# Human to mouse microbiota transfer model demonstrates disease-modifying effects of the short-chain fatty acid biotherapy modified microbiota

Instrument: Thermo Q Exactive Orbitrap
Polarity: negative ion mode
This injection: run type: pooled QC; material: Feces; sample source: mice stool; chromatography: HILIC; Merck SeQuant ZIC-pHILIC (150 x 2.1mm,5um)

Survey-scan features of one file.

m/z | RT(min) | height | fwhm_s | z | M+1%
489.3022 | 20.98 | 3.5e5 | 151 | - | -
713.4727 | 20.98 | 3.2e5 | 132 | 1 | 40
488.3081 | 20.98 | 2.7e5 | 153 | - | -
451.3282 | 20.99 | 5.5e5 | 298 | - | -
381.2127 | 20.99 | 3.7e5 | 12 | 1 | 28
96.9599 | 21.01 | 1.2e6 | 17 | - | -
467.2234 | 21.02 | 3.5e5 | 13 | - | -
326.1716 | 21.05 | 6.4e5 | 21 | - | -
386.1927 | 21.05 | 2.7e5 | 11 | 1 | 23
427.2302 | 21.07 | 5.1e5 | 23 | - | -
327.2032 | 21.09 | 1.4e6 | 11 | 1 | 17
398.1925 | 21.09 | 3.7e5 | 14 | 1 | 25
308.1540 | 21.09 | 3.2e5 | 19 | - | -
307.1507 | 21.13 | 2.3e6 | 19 | - | -
416.2032 | 21.13 | 4.5e5 | 12 | 1 | 26
96.9599 | 21.21 | 1.2e6 | 11 | - | -
330.1667 | 21.29 | 2.9e5 | 12 | 1 | 17
161.0929 | 21.31 | 4.7e5 | 14 | 1 | 8
345.1775 | 21.31 | 3.0e5 | 24 | - | -
342.1664 | 21.32 | 1.3e6 | 12 | - | -
432.1979 | 21.34 | 2.2e6 | 12 | 1 | 21
435.2087 | 21.38 | 4.2e5 | 20 | 1 | 22
237.1241 | 21.38 | 3.6e5 | 24 | 1 | 15
131.0823 | 21.43 | 5.9e5 | 13 | 1 | 7
244.1663 | 21.48 | 3.3e5 | 14 | - | -
227.1146 | 21.49 | 4.7e5 | 16 | - | -
287.1358 | 21.49 | 4.4e5 | 17 | - | -
339.1294 | 21.57 | 3.9e5 | 16 | - | -
134.8945 | 21.67 | 3.0e5 | 43 | - | -
116.9284 | 21.76 | 1.2e6 | 40 | - | -
194.9055 | 21.78 | 4.0e5 | 38 | - | -
96.9695 | 22.08 | 6.0e5 | 129 | - | -
183.1248 | 22.14 | 3.5e5 | 22 | 1 | 10
487.3048 | 22.16 | 8.0e5 | 21 | 1 | 29
96.9695 | 22.16 | 6.8e5 | 6 | - | -
451.3281 | 22.16 | 4.9e5 | 19 | 1 | 26
96.9599 | 22.17 | 7.3e5 | 26 | - | -
185.0904 | 22.20 | 3.5e5 | 15 | - | -
219.0659 | 22.24 | 6.8e5 | 16 | 1 | 6
203.0885 | 22.24 | 5.1e5 | 15 | 1 | 16
96.9695 | 22.25 | 7.2e5 | 18 | - | -
489.3022 | 22.25 | 2.7e5 | 22 | 1 | 29
96.9695 | 22.59 | 6.0e5 | 14 | - | -
96.9599 | 22.65 | 6.5e5 | 240 | - | -
330.9795 | 22.68 | 4.6e5 | 13 | 1 | 11
164.9861 | 22.68 | 3.0e5 | 12 | 2 | 11
270.9586 | 22.75 | 4.4e5 | 12 | 1 | 7
96.9695 | 23.39 | 5.8e5 | 75 | - | -
514.3236 | 23.39 | 3.0e5 | 27 | - | -
94.9804 | 23.40 | 2.7e6 | 17 | - | -
195.0860 | 23.45 | 6.4e5 | 23 | 1 | 7
131.0824 | 23.47 | 1.4e6 | 20 | 1 | 5
229.0615 | 23.47 | 5.6e5 | 21 | - | -
183.1123 | 23.53 | 4.8e5 | 21 | - | -
96.9695 | 24.37 | 4.9e5 | 44 | - | -
94.9804 | 24.85 | 2.4e6 | 89 | - | -
134.9610 | 26.11 | 5.7e5 | 424 | - | -
164.9391 | 26.11 | 3.6e5 | 283 | - | -
148.9616 | 26.14 | 5.5e5 | 380 | - | -
190.9184 | 26.28 | 3.3e5 | 287 | - | -
156.9429 | 26.67 | 1.5e6 | 480 | - | -
256.8900 | 26.67 | 3.3e5 | 214 | - | -
94.9804 | 26.86 | 2.1e6 | 54 | - | -
222.9146 | 26.99 | 5.3e5 | 215 | - | -
146.9657 | 27.05 | 1.2e6 | 8 | - | -
167.9314 | 27.07 | 7.2e5 | 7 | - | -
169.9285 | 27.07 | 2.7e5 | 6 | - | -
293.1754 | 27.12 | 2.6e6 | 11 | 1 | 19
235.9531 | 27.12 | 1.8e6 | 10 | - | -
236.1049 | 27.12 | 6.8e5 | 10 | 1 | 17
98.0245 | 27.12 | 6.5e5 | 13 | - | -
113.0354 | 27.12 | 5.6e5 | 13 | - | -
313.9305 | 27.12 | 5.6e5 | 8 | 1 | 16
114.0194 | 27.12 | 3.1e5 | 15 | - | -
96.0089 | 27.12 | 2.7e5 | 12 | - | -
96.9695 | 27.13 | 2.2e6 | 10 | - | -
208.9342 | 27.13 | 1.4e6 | 7 | - | -
98.9666 | 27.13 | 8.3e5 | 9 | - | -
210.9312 | 27.13 | 5.8e5 | 7 | - | -
125.0354 | 27.13 | 5.5e5 | 13 | - | -
99.0198 | 27.13 | 5.3e5 | 12 | - | -
111.0197 | 27.13 | 5.3e5 | 11 | - | -
107.0249 | 27.13 | 4.4e5 | 13 | - | -
166.9834 | 27.13 | 4.3e5 | 12 | - | -
137.0354 | 27.13 | 4.3e5 | 15 | - | -
121.0292 | 27.13 | 4.2e5 | 20 | - | -
108.0201 | 27.13 | 3.6e5 | 13 | - | -
95.0248 | 27.13 | 3.5e5 | 12 | - | -
286.9114 | 27.13 | 3.4e5 | 7 | - | -
232.9242 | 27.13 | 3.3e5 | 8 | - | -
152.0463 | 27.13 | 2.7e5 | 14 | - | -
256.9189 | 27.15 | 2.8e6 | 7 | - | -
258.9156 | 27.15 | 1.1e6 | 7 | 1 | 10
334.8961 | 27.15 | 9.7e5 | 6 | 1 | 16
171.1387 | 27.15 | 3.2e5 | 12 | 1 | 12
257.9187 | 27.15 | 2.9e5 | 7 | - | -
172.9576 | 27.16 | 1.6e6 | 11 | - | -
252.8837 | 27.16 | 5.0e5 | 7 | - | -
254.8815 | 27.16 | 4.6e5 | 7 | - | -
154.9470 | 27.16 | 4.5e5 | 10 | - | -
